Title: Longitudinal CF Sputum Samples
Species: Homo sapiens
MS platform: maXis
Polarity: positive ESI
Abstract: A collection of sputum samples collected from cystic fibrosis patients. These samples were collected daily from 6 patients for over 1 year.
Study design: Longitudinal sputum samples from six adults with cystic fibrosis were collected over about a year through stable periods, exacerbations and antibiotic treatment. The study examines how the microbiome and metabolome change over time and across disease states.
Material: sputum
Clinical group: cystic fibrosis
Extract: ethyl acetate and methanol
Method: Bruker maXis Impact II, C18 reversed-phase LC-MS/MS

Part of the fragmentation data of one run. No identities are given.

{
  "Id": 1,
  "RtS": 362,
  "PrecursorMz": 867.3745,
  "mass": [257.0444,278.9965,415.8532,437.1892,438.2012,453.1220,453.1656,454.1745,455.1674,456.1740,457.2008,524.6702,535.3193,603.5414,604.5271,605.5472,606.5613,617.0295,657.5340,772.8077,785.4307,848.4129],
  "intensity": [4,4,4,15,4,5,100,8,7,6,4,5,4,9,6,12,7,4,4,5,4,5]
}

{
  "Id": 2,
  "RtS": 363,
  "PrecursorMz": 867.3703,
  "mass": [453.1651,454.1687,455.1652],
  "intensity": [100,29,10]
}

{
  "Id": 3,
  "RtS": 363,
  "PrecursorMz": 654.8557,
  "mass": [101.0743,171.1510,188.1454,208.1811,226.1193,228.1358,232.0942,325.6921,342.6653,343.1953,350.1216,350.1938,385.1954,437.1903,438.1956,439.1988,455.1619,483.5833,506.6656,575.3295,597.8316,623.8474],
  "intensity": [8,9,8,9,10,7,7,7,8,12,11,7,13,100,31,9,7,7,8,11,9,7]
}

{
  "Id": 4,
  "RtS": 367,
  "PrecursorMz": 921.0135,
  "mass": [243.1303,244.1362,261.1421,277.1519,361.2863,374.2259,518.3074,616.3438,631.3988,726.4135,760.4140,763.4467,782.4225,782.9287,846.9506,847.4653,853.7397,912.4958,912.9970,913.5021,914.0223,919.4332],
  "intensity": [81,24,83,39,22,100,37,37,25,22,31,25,23,35,47,23,22,28,34,33,37,24]
}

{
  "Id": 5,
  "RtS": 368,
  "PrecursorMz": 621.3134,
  "mass": [91.0575,97.0691,119.0491,134.1060,136.0763,137.0763,163.1527,242.1506,249.1582,250.1683,269.2222,277.1519,293.1699,337.2720,355.0919,361.2701,362.2737,456.9955,550.2559,562.2684,616.3011,621.3179],
  "intensity": [15,16,17,16,66,23,16,18,88,26,23,25,16,31,16,100,42,15,18,16,21,45]
}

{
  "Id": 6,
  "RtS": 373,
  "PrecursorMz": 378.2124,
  "mass": [77.0427,99.0116,105.0357,107.0895,130.0383,149.0596,150.0633,172.8508,176.8880,180.9621,187.0550,190.0517,191.0501,207.0859,217.1204,261.9730,294.2728,295.2020,337.2070,361.1994],
  "intensity": [6,8,32,6,6,100,5,6,5,8,6,5,5,5,6,5,7,5,7,7]
}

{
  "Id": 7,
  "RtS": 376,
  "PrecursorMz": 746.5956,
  "mass": [86.1147,137.0577,179.0240,184.0751,203.1015,229.1163,259.0987,361.2638,392.2388,437.1878,457.2640,569.2914,602.5264,603.5265,604.5307,605.5515,606.5544,606.7216,607.5520,703.4555,743.5608,746.6022],
  "intensity": [10,9,9,47,16,10,9,9,8,9,8,9,9,47,26,100,62,8,20,11,8,43]
}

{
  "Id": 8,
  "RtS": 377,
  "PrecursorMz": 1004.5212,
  "mass": [136.0772,215.1467,283.1290,284.1252,295.1070,343.2017,396.1562,414.1681,415.1667,416.1712,513.2375,701.2972,857.3984,867.1415,910.1447,910.4722,910.8095,964.8354,965.1813,965.8370,998.5048,1004.5189],
  "intensity": [22,14,84,14,13,15,19,100,15,11,24,11,10,12,12,16,14,13,17,14,11,34]
}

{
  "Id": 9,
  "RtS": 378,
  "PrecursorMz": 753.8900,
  "mass": [101.0751,136.0767,187.1453,215.1417,283.1249,337.1058,340.2897,343.1899,361.2713,362.2794,364.2611,389.2991,392.2914,416.1647,437.1864,438.1938,439.1992,611.5345,612.5452,613.5483,735.5745,750.5458],
  "intensity": [16,49,17,15,24,37,15,18,100,39,21,35,36,13,70,27,13,38,25,29,15,15]
}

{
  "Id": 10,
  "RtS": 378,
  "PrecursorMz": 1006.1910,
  "mass": [136.0772,265.1151,267.1147,283.1266,295.1112,414.1671,415.1689,513.2418,514.2355,834.4544,857.4152,866.4648,866.7866,867.1272,910.4803,964.4973,964.8383,965.1674,965.5273,998.5167,999.1738,1004.5184],
  "intensity": [30,18,16,100,16,89,27,37,24,16,17,24,16,23,32,23,38,28,18,20,16,59]
}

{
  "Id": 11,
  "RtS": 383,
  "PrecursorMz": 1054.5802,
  "mass": [104.1095,338.1697,341.1567,342.1587,358.1688,359.1764,471.2558,584.3393,622.3762,640.3583,660.3060,739.2197,778.2369,835.9286,901.5057,957.4800,972.9109,1020.1460,1048.6259,1048.9980,1049.2435,1054.5828],
  "intensity": [5,5,5,5,100,11,11,6,5,4,6,5,5,4,5,6,5,5,5,4,4,12]
}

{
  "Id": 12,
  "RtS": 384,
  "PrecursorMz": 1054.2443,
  "mass": [249.0840,261.1359,262.1318,341.1426,358.1711,358.3249,359.1693,360.1806,437.2107,471.2467,481.3053,504.2864,520.3322,591.3090,692.8851,700.1739,703.5599,889.5958,899.4143,937.5025,960.8921,1054.2407],
  "intensity": [4,4,5,7,100,4,13,4,4,9,5,4,3,4,4,4,4,4,7,4,4,14]
}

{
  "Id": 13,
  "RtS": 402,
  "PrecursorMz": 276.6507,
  "mass": [77.0456,104.1087,116.9991,137.0613,149.0119,151.1129,154.9431,161.1364,165.0589,167.0239,179.1841,184.0736,190.9606,192.9597,193.1213,210.9702,213.0069,216.9754,221.1148,224.1310,228.9788,274.2915],
  "intensity": [8,18,9,35,13,10,11,7,24,10,7,100,29,10,17,7,8,26,29,14,13,7]
}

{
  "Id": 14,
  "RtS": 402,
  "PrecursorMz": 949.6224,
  "mass": [496.3373,497.3405,498.3434,518.3179,519.3210],
  "intensity": [100,21,4,17,4]
}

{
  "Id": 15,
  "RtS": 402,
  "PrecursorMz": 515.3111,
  "mass": [104.1104,146.9852,313.2711,459.2468,460.2482,478.3264,479.3270,485.7732,486.2760,515.3126],
  "intensity": [33,5,10,100,9,7,4,6,5,9]
}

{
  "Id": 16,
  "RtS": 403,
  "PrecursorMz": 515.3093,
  "mass": [104.1097,146.9819,199.0347,229.0877,239.0846,244.9544,313.2716,339.2857,353.1043,359.6828,415.2186,456.5104,457.2706,459.2469,460.2554,475.2146,488.2518,515.3033],
  "intensity": [38,7,3,3,5,3,13,5,3,5,6,3,4,100,9,4,3,6]
}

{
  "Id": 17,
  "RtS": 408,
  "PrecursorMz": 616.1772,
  "mass": [184.0776,231.0092,269.0380,274.0939,331.2175,335.1921,337.1977,368.1431,457.3152,475.2064,477.2101,493.2357,496.2283,504.8497,520.5104,555.1680,557.1602,557.2105,558.1674,583.2410,614.1749,616.1778],
  "intensity": [9,4,4,3,5,5,4,4,4,5,4,3,3,4,4,7,46,4,8,4,5,100]
}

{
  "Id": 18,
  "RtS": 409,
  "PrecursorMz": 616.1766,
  "mass": [133.0837,220.9546,238.1174,256.0337,266.2894,284.2930,291.2327,302.2995,307.1807,310.2365,313.3551,315.2337,316.1549,419.2522,475.2122,506.3963,523.2449,557.1632,558.1711,558.8441,614.1842,616.1761],
  "intensity": [8,6,6,7,6,38,6,7,8,6,8,7,8,6,15,7,7,35,18,9,11,100]
}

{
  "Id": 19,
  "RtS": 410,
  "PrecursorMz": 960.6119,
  "mass": [339.2891,340.2875,419.2551,438.3032,462.2957,463.3019,480.3066,481.3098,482.3074,482.3574,483.3593,522.3524,523.3784],
  "intensity": [37,11,4,4,21,8,100,32,5,51,10,13,3]
}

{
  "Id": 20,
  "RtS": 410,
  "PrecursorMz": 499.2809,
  "mass": [104.1098,109.1044,120.9680,140.0667,177.1697,184.0751,193.1208,219.0390,224.1411,249.1843,250.1996,339.2641,339.2928,420.2801,441.2404,459.2432,460.2599,475.2195,476.2157,483.3552,496.3967,497.2749],
  "intensity": [7,4,5,4,5,14,9,5,5,31,7,4,12,4,7,100,5,4,9,6,5,4]
}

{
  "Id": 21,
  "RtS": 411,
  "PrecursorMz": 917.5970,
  "mass": [104.1084,298.9903,339.2884,340.2880,341.2979,419.2489,420.2817,438.2957,439.2992,462.2949,463.3022,480.3074,481.3123,482.2632,482.3587,483.2266,483.2591,483.3688,522.4002,544.3354,545.3374,656.5617],
  "intensity": [10,4,79,30,7,6,12,80,23,28,8,100,28,9,50,5,5,10,5,18,9,4]
}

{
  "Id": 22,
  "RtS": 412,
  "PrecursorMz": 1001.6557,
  "mass": [104.1136,184.0727,438.3077,480.3453,481.3473,482.3539,504.3389,522.3530,523.3560,524.3665,544.3321,545.3401],
  "intensity": [8,5,4,9,4,10,5,100,22,5,15,5]
}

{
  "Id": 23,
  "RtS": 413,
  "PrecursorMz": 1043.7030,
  "mass": [104.1108,136.0739,153.0896,184.0705,366.1401,387.9313,502.3195,504.3103,522.3515,523.3536,524.3612,544.3311,569.7758,616.3280,699.4681,789.5795,867.6735,933.8423,981.1385,1022.6666,1041.5435,1043.7114],
  "intensity": [4,4,5,11,4,4,9,4,100,54,7,13,5,5,4,4,5,5,4,5,5,53]
}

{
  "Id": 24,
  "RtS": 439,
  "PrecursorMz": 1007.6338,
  "mass": [341.3015,342.3066,421.2691,464.3081,465.3178,482.3230,483.3265,484.3334,504.3023,524.3650,525.3721,526.2888],
  "intensity": [35,5,4,18,6,100,26,5,5,4,4,17]
}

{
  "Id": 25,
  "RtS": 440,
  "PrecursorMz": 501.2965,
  "mass": [341.3041,443.2494,461.2632,462.2664,477.2280,495.2389],
  "intensity": [12,18,100,9,4,7]
}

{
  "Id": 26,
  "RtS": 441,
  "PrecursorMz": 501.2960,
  "mass": [145.9983,164.0062,194.9984,341.3047,361.2739,443.2494,444.2576,461.2627,462.2800,485.3377,486.3009,495.2418],
  "intensity": [3,3,3,18,7,15,4,100,6,3,3,5]
}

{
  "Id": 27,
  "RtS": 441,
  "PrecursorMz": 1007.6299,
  "mass": [104.1113,341.3033,464.3152,465.3155,482.3238,483.3292,484.3290,524.3694,525.3721,526.2950,526.3751],
  "intensity": [4,18,10,4,45,8,4,100,25,5,7]
}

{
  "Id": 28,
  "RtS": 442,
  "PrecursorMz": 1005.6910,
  "mass": [104.1105,341.3067,464.3098,482.3241,483.3276,506.3564,524.3686,524.5128,525.3743,526.3106,526.3807,546.3518],
  "intensity": [5,8,7,21,7,4,100,4,24,3,8,5]
}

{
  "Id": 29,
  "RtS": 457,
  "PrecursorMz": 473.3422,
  "mass": [99.0575,121.1052,123.0868,128.9884,131.0852,168.9822,175.1158,179.1397,185.0237,194.0922,211.0946,213.0716,217.0126,234.1938,237.1372,251.0391,316.9863,389.2166,413.3473,425.7141,458.2201,473.3452],
  "intensity": [8,6,7,10,9,9,6,11,8,11,9,14,9,6,8,8,8,8,8,8,8,100]
}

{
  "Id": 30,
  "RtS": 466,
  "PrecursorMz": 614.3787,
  "mass": [85.0338,86.1102,126.0810,133.0900,138.0577,139.0575,144.0676,168.0653,169.0686,186.0796,204.0862,205.0897,252.2642,264.2666,265.2708,282.2816,366.1336,502.5076,503.5071,504.5150,520.5127,521.5015],
  "intensity": [15,10,10,9,62,19,17,62,11,37,63,13,19,100,31,26,19,26,9,15,59,30]
}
